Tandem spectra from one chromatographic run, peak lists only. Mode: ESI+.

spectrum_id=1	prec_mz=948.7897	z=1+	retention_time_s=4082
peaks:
599.6372 [72]
600.6307 [146]
601.6158 [138]
602.7040 [40]
649.6157 [77]
650.6166 [194]
651.6125 [213]
913.7572 [61]
931.8998 [1000]

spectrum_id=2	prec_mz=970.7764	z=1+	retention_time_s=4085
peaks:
311.2691 [48]
621.6597 [40]
623.6359 [154]
624.6543 [212]
625.6230 [1000]
627.6007 [92]
647.5769 [139]
649.6976 [228]
651.6127 [181]
671.6205 [45]
673.5980 [139]
699.5953 [44]
935.8905 [58]
953.8671 [846]

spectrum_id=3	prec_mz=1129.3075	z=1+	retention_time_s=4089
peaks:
149.0440 [893]
167.0545 [163]
221.0829 [1000]
222.0838 [200]
223.0800 [106]
225.0417 [649]
226.0418 [110]
239.0933 [465]
240.0945 [91]
266.9969 [96]
281.0496 [622]
282.0500 [161]
283.0478 [91]
285.0082 [427]
286.0083 [113]
287.0041 [92]
299.0602 [753]
300.0602 [182]
301.0573 [148]
341.0161 [457]
342.0161 [169]
343.0139 [128]
344.9749 [137]
355.0677 [846]
356.0686 [380]
357.0654 [296]
359.0265 [684]
360.0271 [263]
361.0243 [240]
400.9805 [103]
401.9791 [65]
415.0337 [185]
416.0374 [91]
417.0320 [93]
429.0865 [151]
430.0884 [75]

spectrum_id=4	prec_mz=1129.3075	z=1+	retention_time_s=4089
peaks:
147.0645 [65]
149.0440 [851]
150.0429 [68]
167.0545 [198]
207.0312 [58]
209.0103 [60]
221.0830 [993]
222.0834 [207]
225.0415 [775]
226.0415 [136]
239.0934 [490]
240.0942 [105]
266.9979 [82]
281.0496 [575]
282.0500 [181]
285.0079 [441]
286.0085 [137]
295.1016 [63]
299.0600 [825]
300.0604 [244]
324.9835 [47]
341.0161 [502]
342.0163 [203]
344.9748 [164]
345.9742 [54]
355.0678 [1000]
356.0685 [435]
359.0265 [820]
360.0268 [354]
400.9820 [140]
401.9812 [55]
415.0346 [241]
416.0356 [128]
418.9922 [101]
429.0866 [182]
430.0859 [122]

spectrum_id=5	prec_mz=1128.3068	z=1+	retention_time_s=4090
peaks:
147.0648 [58]
149.0439 [729]
167.0544 [129]
207.0303 [54]
209.0099 [45]
221.0828 [911]
225.0415 [625]
239.0934 [419]
266.9974 [70]
281.0494 [543]
285.0080 [401]
295.1006 [59]
299.0601 [729]
324.9851 [41]
326.9626 [56]
341.0158 [504]
344.9743 [147]
355.0677 [1000]
359.0264 [744]
400.9828 [153]
415.0342 [262]
418.9916 [85]
429.0855 [200]
475.0020 [54]

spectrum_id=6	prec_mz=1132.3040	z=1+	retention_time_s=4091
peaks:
149.0440 [943]
150.0425 [119]
151.0408 [107]
167.0541 [182]
221.0828 [1000]
222.0820 [233]
223.0798 [218]
225.0417 [642]
226.0417 [156]
227.0388 [150]
239.0941 [400]
240.0930 [136]
266.9994 [125]
281.0498 [505]
282.0499 [183]
283.0473 [181]
285.0079 [335]
287.0045 [235]
299.0599 [597]
300.0617 [215]
301.0575 [325]
341.0160 [267]
342.0146 [229]
343.0146 [262]
345.9715 [116]
355.0671 [748]
356.0680 [500]
357.0657 [597]
358.0663 [205]
359.0277 [484]
360.0273 [311]
361.0233 [412]
415.0322 [126]
416.0331 [157]
417.0330 [168]
430.0872 [133]

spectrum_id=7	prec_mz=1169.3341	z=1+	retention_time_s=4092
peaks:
381.3828 [145]
463.2343 [118]
518.2773 [113]
559.3738 [152]
627.8313 [210]
634.2756 [160]
713.8549 [125]
801.7695 [113]
830.7878 [130]
894.9215 [291]
926.8293 [125]
934.3007 [111]
940.8666 [125]
969.0625 [118]
1010.0546 [184]
1020.9541 [147]
1023.0839 [148]
1051.2465 [111]
1081.0841 [149]
1091.2285 [153]
1106.2708 [319]
1108.4430 [154]
1109.2635 [620]
1116.5530 [125]
1117.2662 [112]
1123.1422 [124]
1126.0791 [229]
1127.1073 [123]
1133.3918 [185]
1134.4932 [355]
1135.9604 [123]
1138.0540 [136]
1139.8888 [209]
1151.1932 [1000]
1152.2952 [922]
1153.2350 [259]

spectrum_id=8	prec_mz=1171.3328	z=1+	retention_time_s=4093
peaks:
279.2115 [211]
568.7923 [326]
657.6838 [111]
659.6797 [190]
768.5505 [104]
780.9427 [205]
791.6035 [218]
796.9142 [208]
823.8599 [198]
829.8458 [85]
843.8654 [201]
857.7725 [87]
878.9724 [297]
881.7007 [167]
896.3668 [116]
899.9927 [133]
907.7122 [150]
918.3073 [140]
919.5579 [177]
938.1471 [163]
959.2067 [122]
1005.3203 [188]
1034.9052 [120]
1051.9005 [123]
1071.0344 [139]
1090.1248 [170]
1092.0458 [137]
1099.8000 [68]
1108.3301 [189]
1111.0829 [444]
1127.1779 [108]
1130.3979 [116]
1136.1044 [233]
1142.0841 [87]
1153.1429 [1000]
1154.2695 [723]

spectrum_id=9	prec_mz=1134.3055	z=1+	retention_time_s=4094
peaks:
266.9914 [116]
267.9925 [60]
269.0386 [89]
281.0802 [192]
282.1055 [218]
282.9925 [297]
284.0000 [124]
285.0400 [109]
324.9199 [58]
326.9326 [71]
341.0247 [193]
342.0931 [185]
343.0106 [333]
344.0608 [214]
345.0576 [128]
355.1149 [328]
356.0241 [299]
357.0075 [885]
358.0305 [402]
359.0428 [349]
360.0640 [123]
371.2062 [65]
429.0839 [292]
430.0711 [464]
431.0654 [1000]
432.0759 [581]
433.1585 [456]
434.1593 [122]
504.2508 [133]
505.2252 [186]
506.0785 [223]
507.1780 [151]
1101.2523 [65]
1116.0995 [65]
1117.3773 [271]
1134.3170 [463]

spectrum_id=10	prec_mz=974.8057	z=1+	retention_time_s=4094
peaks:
625.6312 [86]
626.5881 [262]
627.5886 [326]
628.5964 [343]
629.5728 [217]
645.6349 [81]
646.6029 [91]
647.6281 [146]
650.6619 [77]
651.6670 [102]
652.6824 [106]
653.6119 [87]
671.6270 [60]
676.6869 [91]
677.6453 [111]
699.6914 [42]
700.5499 [61]
701.6232 [44]
718.5499 [41]
719.4974 [53]
939.8038 [68]
956.8125 [83]
957.8723 [1000]
974.8142 [364]

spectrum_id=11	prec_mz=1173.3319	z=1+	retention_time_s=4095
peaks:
291.2046 [162]
324.8741 [169]
430.2345 [398]
533.4214 [253]
538.4653 [263]
553.4523 [222]
585.6749 [166]
636.4349 [177]
639.5449 [189]
786.5452 [148]
791.6438 [177]
796.9878 [233]
819.7185 [151]
824.0117 [241]
833.7837 [180]
844.3491 [149]
868.6320 [306]
900.1423 [318]
902.6438 [162]
921.6016 [235]
967.9891 [189]
983.1913 [246]
984.9818 [229]
1009.8778 [248]
1025.8546 [342]
1026.4874 [200]
1041.0814 [269]
1092.1238 [404]
1098.2211 [177]
1112.6111 [633]
1113.9302 [498]
1128.4143 [477]
1138.8934 [187]
1140.8625 [305]
1155.1942 [1000]
1156.0820 [810]

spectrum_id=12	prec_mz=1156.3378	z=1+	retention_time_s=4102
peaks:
418.3749 [163]
503.2001 [196]
506.1182 [183]
573.3323 [158]
577.4794 [204]
591.4320 [209]
601.5232 [212]
623.4401 [268]
642.3228 [192]
707.4670 [152]
758.8131 [159]
774.0079 [175]
796.8999 [322]
797.5280 [273]
850.0264 [161]
852.1074 [280]
875.1121 [178]
878.7346 [156]
909.1112 [249]
911.8541 [231]
925.0284 [161]
927.1765 [214]
934.0350 [188]
975.8036 [286]
1007.9285 [416]
1016.0396 [291]
1026.7501 [406]
1037.5348 [173]
1092.9846 [273]
1097.1414 [542]
1098.0402 [188]
1099.5825 [310]
1121.1482 [161]
1122.1420 [172]
1139.3660 [1000]
1140.3154 [787]

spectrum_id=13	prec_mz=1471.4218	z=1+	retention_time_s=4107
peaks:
554.4449 [110]
599.6162 [500]
601.6979 [83]
844.9307 [89]
873.5582 [1000]
874.5881 [103]
1126.3689 [54]
1135.3667 [53]
1422.0035 [91]
1422.7831 [232]
1423.6163 [435]

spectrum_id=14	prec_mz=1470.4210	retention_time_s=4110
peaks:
607.1033 [74]
674.8735 [123]
681.2738 [140]
713.7312 [40]
829.5311 [128]
843.5658 [84]
847.6206 [100]
851.6589 [73]
883.6844 [100]
893.5480 [104]
895.8937 [44]
897.4908 [54]
917.8341 [168]
1051.6522 [68]
1216.5552 [61]
1388.6694 [125]
1421.5123 [1000]

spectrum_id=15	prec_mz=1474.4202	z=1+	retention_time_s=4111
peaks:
528.0540 [47]
599.7147 [225]
600.5809 [41]
601.6271 [49]
625.5929 [79]
851.5658 [46]
855.5197 [75]
857.6189 [68]
862.8247 [66]
873.5309 [856]
874.6921 [241]
875.5082 [1000]
877.7046 [42]
1053.4669 [71]
1129.3083 [147]
1140.3064 [121]
1174.8750 [67]
1203.2329 [82]
1244.4102 [90]
1424.6497 [157]
1425.5631 [931]
1427.6978 [58]
1457.9795 [104]

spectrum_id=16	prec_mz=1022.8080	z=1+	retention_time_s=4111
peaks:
649.6731 [49]
673.5787 [171]
675.6394 [172]
677.6266 [1000]
679.6562 [67]
697.5992 [62]
699.5896 [124]
701.6193 [241]
987.8822 [70]
1005.8746 [883]

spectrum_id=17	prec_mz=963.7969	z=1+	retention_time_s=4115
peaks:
283.2895 [52]
314.3436 [58]
575.5790 [54]
577.5491 [68]
601.7560 [77]
602.6127 [268]
603.6488 [71]
604.6534 [59]
616.6403 [85]
617.8171 [111]
618.6830 [191]
626.6534 [53]
633.6115 [77]
635.6393 [301]
641.6667 [64]
642.6376 [82]
647.5712 [100]
648.6379 [49]
655.8688 [50]
659.6362 [294]
663.0558 [95]
664.6444 [144]
665.6678 [86]
666.6498 [81]
681.6339 [58]
683.5586 [92]
707.7976 [174]
721.6505 [62]
822.0249 [56]
903.8400 [73]
904.8226 [83]
928.7563 [260]
945.0815 [108]
946.0199 [407]
946.8513 [1000]
947.9359 [54]

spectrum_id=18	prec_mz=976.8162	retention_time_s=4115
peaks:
603.6193 [58]
625.6831 [75]
626.5463 [103]
627.5437 [126]
628.5880 [122]
629.6774 [120]
645.5769 [392]
646.6066 [404]
647.5549 [807]
648.5461 [1000]
649.5973 [125]
650.6735 [74]
651.6376 [57]
652.6616 [84]
653.6140 [198]
654.6147 [288]
655.7006 [186]
656.6329 [50]
671.5898 [316]
672.5535 [566]
673.5465 [256]
674.5950 [352]
677.6471 [49]
678.7028 [104]
691.5927 [179]
692.5242 [319]
693.5591 [335]
694.5927 [489]
695.5724 [61]
697.5452 [43]
719.5197 [292]
720.5741 [306]
941.9716 [98]
958.2225 [94]
958.9353 [166]
959.8690 [992]

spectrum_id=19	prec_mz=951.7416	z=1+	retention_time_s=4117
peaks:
351.2552 [83]
601.5810 [86]
603.6910 [41]
621.6395 [72]
623.5796 [1000]
647.5958 [270]
649.5991 [46]
669.5700 [865]
671.5931 [646]
695.5906 [129]

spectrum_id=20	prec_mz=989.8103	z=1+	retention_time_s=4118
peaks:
345.2269 [103]
473.4980 [93]
575.7848 [176]
576.7122 [132]
577.6377 [104]
601.5635 [146]
627.4730 [93]
645.7196 [153]
657.5984 [137]
659.5585 [153]
660.7356 [127]
661.6489 [518]
668.7837 [89]
687.6393 [112]
691.7342 [170]
697.5552 [131]
707.7128 [215]
709.6854 [141]
719.6190 [200]
721.6841 [165]
733.6067 [164]
813.8052 [138]
843.8658 [109]
908.8892 [198]
913.5615 [146]
927.0503 [169]
930.1008 [95]
930.9164 [144]
931.9531 [119]
945.0995 [185]
954.0024 [157]
954.8256 [264]
957.7097 [103]
971.2079 [121]
971.9987 [1000]
972.9437 [559]

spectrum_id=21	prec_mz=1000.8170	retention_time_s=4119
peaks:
650.6570 [120]
651.6318 [156]
652.6447 [188]
653.6646 [208]
654.6460 [43]
701.6256 [50]
702.6652 [97]
703.6616 [130]
965.9102 [52]
983.2865 [79]
983.9434 [1000]

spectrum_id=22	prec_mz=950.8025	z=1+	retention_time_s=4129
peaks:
600.5481 [70]
601.5512 [79]
602.6560 [54]
603.6022 [72]
651.6017 [73]
652.5944 [119]
653.5994 [163]
915.8484 [45]
933.8403 [1000]

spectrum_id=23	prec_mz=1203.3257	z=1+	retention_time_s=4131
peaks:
149.0439 [857]
150.0426 [71]
167.0547 [184]
207.0292 [46]
209.0103 [51]
221.0830 [1000]
222.0830 [188]
225.0416 [795]
226.0415 [130]
239.0934 [448]
240.0939 [98]
266.9987 [59]
281.0495 [674]
282.0491 [131]
283.0317 [48]
285.0081 [421]
286.0082 [68]
299.0600 [842]
300.0609 [241]
341.0157 [472]
342.0158 [155]
344.9757 [149]
345.9793 [62]
355.0679 [826]
356.0676 [299]
359.0264 [780]
360.0259 [290]
374.0836 [49]
400.9822 [98]
401.9857 [97]
415.0333 [266]
416.0335 [119]
429.0856 [129]
430.0883 [104]
844.1378 [42]
1080.3853 [45]

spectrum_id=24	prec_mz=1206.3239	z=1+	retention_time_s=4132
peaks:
250.8413 [69]
267.0125 [95]
281.0027 [482]
282.0355 [239]
283.0298 [161]
284.0317 [72]
295.1904 [79]
299.2804 [64]
324.9794 [144]
325.9194 [76]
327.0907 [155]
341.0208 [436]
342.0502 [339]
343.0768 [234]
355.0710 [650]
356.1276 [444]
357.0096 [607]
358.0640 [221]
371.2074 [129]
415.2018 [148]
416.9662 [74]
429.1591 [1000]
430.0524 [671]
431.0421 [835]
432.1393 [395]
433.0995 [183]
503.2061 [224]
504.2328 [336]
505.1989 [519]
506.2190 [211]
507.2233 [347]
580.0802 [70]
1172.6193 [144]
1173.4117 [250]
1188.4890 [66]
1189.3916 [370]

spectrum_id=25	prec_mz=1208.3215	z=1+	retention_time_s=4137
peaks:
266.0786 [156]
281.1252 [436]
282.0502 [166]
283.1482 [337]
285.0652 [93]
329.0970 [163]
341.0580 [322]
342.0408 [305]
343.0535 [513]
344.0858 [155]
345.0928 [129]
346.0538 [135]
355.1602 [586]
356.1446 [516]
357.1088 [728]
358.1729 [459]
359.1591 [271]
360.0688 [111]
418.2086 [90]
429.1909 [373]
430.1371 [477]
431.1075 [1000]
432.2102 [747]
433.1800 [673]
434.0246 [112]
503.1917 [151]
504.2106 [295]
505.1389 [393]
506.1195 [295]
507.3320 [384]
508.2410 [142]
792.8816 [89]
1174.1469 [150]
1175.4735 [434]
1190.1589 [190]
1191.3358 [479]

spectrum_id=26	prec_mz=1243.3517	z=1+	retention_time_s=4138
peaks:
394.1259 [302]
454.6853 [182]
569.4975 [193]
580.8596 [259]
812.0120 [253]
829.3940 [453]
893.0435 [146]
926.1082 [100]
1011.2823 [191]
1024.3479 [191]
1041.9065 [528]
1093.4626 [324]
1118.6456 [201]
1128.5780 [380]
1155.5081 [347]
1164.9729 [619]
1169.7273 [231]
1177.7960 [122]
1187.2476 [351]
1207.3120 [239]
1208.1246 [751]
1209.3156 [67]
1210.1255 [173]
1211.3411 [221]
1225.3412 [1000]
1226.0792 [640]

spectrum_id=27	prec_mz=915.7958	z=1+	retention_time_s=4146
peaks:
549.6957 [54]
575.6671 [88]
576.7231 [178]
578.6421 [72]
586.5631 [55]
588.5579 [73]
589.5919 [52]
595.6732 [60]
597.7219 [152]
600.7192 [73]
601.6970 [236]
602.6262 [264]
609.8223 [56]
615.7014 [292]
616.5839 [688]
617.7288 [276]
618.7106 [370]
630.7100 [53]
633.1180 [53]
633.7206 [125]
635.6658 [190]
645.7200 [67]
647.6431 [50]
659.6889 [113]
660.7148 [79]
661.7278 [85]
673.5864 [147]
687.8237 [94]
856.1882 [106]
857.0665 [117]
857.9363 [51]
870.6729 [81]
880.9473 [386]
897.4253 [157]
898.3051 [609]
899.0316 [1000]

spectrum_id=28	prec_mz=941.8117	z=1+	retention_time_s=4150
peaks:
537.3678 [82]
575.4773 [264]
576.5849 [122]
577.6012 [122]
578.5056 [68]
599.7389 [68]
602.5410 [110]
603.8303 [147]
604.5060 [78]
611.5068 [81]
612.6335 [78]
613.7191 [111]
614.5828 [109]
616.5377 [81]
623.6970 [146]
631.6121 [66]
635.6364 [97]
637.7784 [92]
658.7246 [92]
659.5563 [92]
661.0191 [73]
661.7587 [243]
669.7922 [67]
671.6852 [68]
685.6193 [224]
686.4803 [68]
687.8066 [114]
812.5402 [72]
878.4415 [83]
881.9324 [172]
882.9779 [207]
896.9573 [123]
906.0710 [193]
906.8785 [121]
924.0021 [1000]
925.2686 [198]

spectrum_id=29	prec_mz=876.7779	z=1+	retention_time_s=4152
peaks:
575.5751 [108]
576.5618 [167]
577.5741 [223]
578.5612 [253]
579.5735 [174]
595.5800 [48]
597.5394 [210]
601.5974 [112]
602.5511 [195]
603.5756 [189]
604.5835 [117]
605.5991 [82]
621.5330 [141]
623.5647 [56]
841.8268 [81]
858.9302 [55]
859.8571 [1000]
860.6870 [40]

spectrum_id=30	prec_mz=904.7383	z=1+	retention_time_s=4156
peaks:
599.6652 [50]
601.6888 [90]
621.6865 [661]
622.7393 [222]
623.6246 [1000]
624.5613 [285]

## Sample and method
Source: Mus musculus
MS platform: LTQ Orbitrap Velos Pro
Preparation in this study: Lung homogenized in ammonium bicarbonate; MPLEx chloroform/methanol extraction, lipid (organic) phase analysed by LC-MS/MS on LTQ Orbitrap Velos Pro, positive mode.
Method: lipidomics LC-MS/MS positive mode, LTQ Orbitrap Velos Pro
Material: lung
Time: 7 days
Title: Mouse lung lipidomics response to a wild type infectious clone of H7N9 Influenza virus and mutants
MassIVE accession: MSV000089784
